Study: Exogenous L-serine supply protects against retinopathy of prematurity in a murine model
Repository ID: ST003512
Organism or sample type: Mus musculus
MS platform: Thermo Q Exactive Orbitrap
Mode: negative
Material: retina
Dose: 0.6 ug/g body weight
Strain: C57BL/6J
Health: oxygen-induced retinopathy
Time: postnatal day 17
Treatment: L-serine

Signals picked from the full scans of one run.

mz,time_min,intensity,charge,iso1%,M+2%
155.1062,3.19,4.4e4,-,-,-
124.0583,3.19,2.3e4,-,-,-
119.9933,3.19,2.0e4,-,-,-
599.3184,3.19,1.9e4,-,-,-
241.1193,3.19,1.9e4,-,-,-
796.5594,3.19,1.8e4,-,-,-
524.2768,3.21,6.5e4,-,-,-
315.1737,3.21,5.3e4,-,-,-
746.5112,3.21,5.1e4,-,-,-
480.3081,3.21,4.3e4,-,-,-
214.8314,3.21,3.7e4,-,-,-
722.5110,3.21,3.5e4,-,-,-
109.9406,3.21,3.2e4,-,-,-
452.2770,3.21,3.2e4,-,-,-
162.0293,3.21,3.2e4,-,-,-
748.5248,3.21,3.1e4,-,-,-
274.1230,3.21,2.8e4,-,-,-
110.0233,3.21,2.5e4,-,-,-
571.2876,3.21,2.4e4,-,-,-
75.0075,3.21,2.1e4,-,-,-
810.5266,3.21,1.8e4,-,-,-
185.0566,3.21,1.6e4,-,-,-
257.2386,3.21,1.4e4,-,-,-
127.8957,3.24,1.9e4,-,-,-
160.0245,3.24,1.5e4,-,-,-
166.0971,3.24,1.4e4,-,-,-
327.1372,3.26,3.4e4,-,-,-
190.5448,3.26,2.4e4,-,-,-
256.1000,3.26,1.9e4,-,-,-
214.0913,3.26,1.7e4,-,-,-
320.8648,3.26,1.5e4,-,-,-
209.0474,3.28,6.5e4,-,-,-
556.3239,3.28,5.9e4,-,-,-
318.8675,3.28,3.2e4,-,-,-
225.1846,3.28,3.1e4,-,-,-
584.3554,3.28,2.6e4,-,-,-
313.1217,3.28,2.5e4,-,-,-
409.2349,3.28,1.9e4,-,-,-
121.0029,3.28,1.7e4,-,-,-
145.0585,3.28,1.4e4,-,-,-
673.4794,3.28,1.4e4,-,-,-
246.9905,3.30,6.9e4,-,-,-
159.1010,3.30,3.0e4,-,-,-
311.1157,3.30,3.0e4,-,-,-
199.1325,3.30,2.0e4,-,-,-
174.0851,3.30,1.8e4,-,-,-
172.9899,3.32,7.9e4,-,-,-
201.1117,3.32,5.4e4,-,-,-
217.0717,3.32,2.3e4,-,-,-
167.0559,3.32,2.2e4,-,-,-
168.0763,3.32,2.1e4,-,-,-
189.0403,3.32,1.7e4,-,-,-
179.9932,3.32,1.6e4,-,-,-
195.9675,3.34,8.2e4,-,-,-
233.9833,3.34,3.0e4,-,-,-
203.5672,3.34,2.8e4,-,-,-
123.0379,3.34,2.1e4,-,-,-
196.9706,3.34,2.1e4,-,-,-
78.3826,3.34,1.9e4,-,-,-
244.0827,3.34,1.6e4,-,-,-
238.1085,3.34,1.3e4,-,-,-
203.8675,3.37,1.1e5,-,-,-
154.9409,3.37,7.5e4,-,-,-
205.8657,3.37,7.5e4,-,-,-
199.1689,3.37,7.4e4,-,-,-
214.9614,3.37,7.1e4,-,-,-
313.1314,3.37,7.1e4,-,-,-
185.1168,3.37,4.0e4,-,-,-
196.8654,3.37,3.9e4,-,-,-
194.9722,3.37,3.3e4,-,-,-
197.9656,3.37,3.3e4,-,-,-
156.9391,3.37,3.1e4,-,-,-
130.9297,3.37,2.1e4,-,-,-
129.0907,3.39,1.0e5,-,-,-
171.1011,3.39,9.8e4,-,-,-
351.9788,3.39,8.1e4,-,-,-
293.1744,3.39,7.0e4,-,-,-
163.0420,3.39,6.1e4,-,-,-
279.1260,3.39,5.8e4,-,-,-
185.0263,3.39,4.5e4,-,-,-
514.2827,3.39,4.0e4,-,-,-
183.1011,3.39,3.6e4,-,-,-
135.0378,3.39,2.4e4,-,-,-
213.1119,3.39,2.2e4,-,-,-
917.4756,3.39,2.2e4,2,58,-
217.1080,3.39,1.7e4,-,-,-
349.9806,3.42,7.5e4,-,-,-
207.0108,3.42,7.5e4,-,-,-
261.0480,3.42,6.6e4,-,-,-
174.0216,3.42,4.9e4,-,-,-
228.1591,3.42,2.7e4,-,-,-
141.0192,3.42,1.5e4,-,-,-
157.0856,3.42,1.2e4,-,-,-
213.9067,3.44,3.3e4,-,-,-
167.9581,3.46,1.7e4,-,-,-
105.9346,3.48,6.4e4,-,-,-
165.0542,3.48,5.4e4,-,-,-
194.8671,3.48,3.6e4,-,-,-
109.0281,3.48,2.0e4,-,-,-
199.0056,3.48,1.7e4,-,-,-
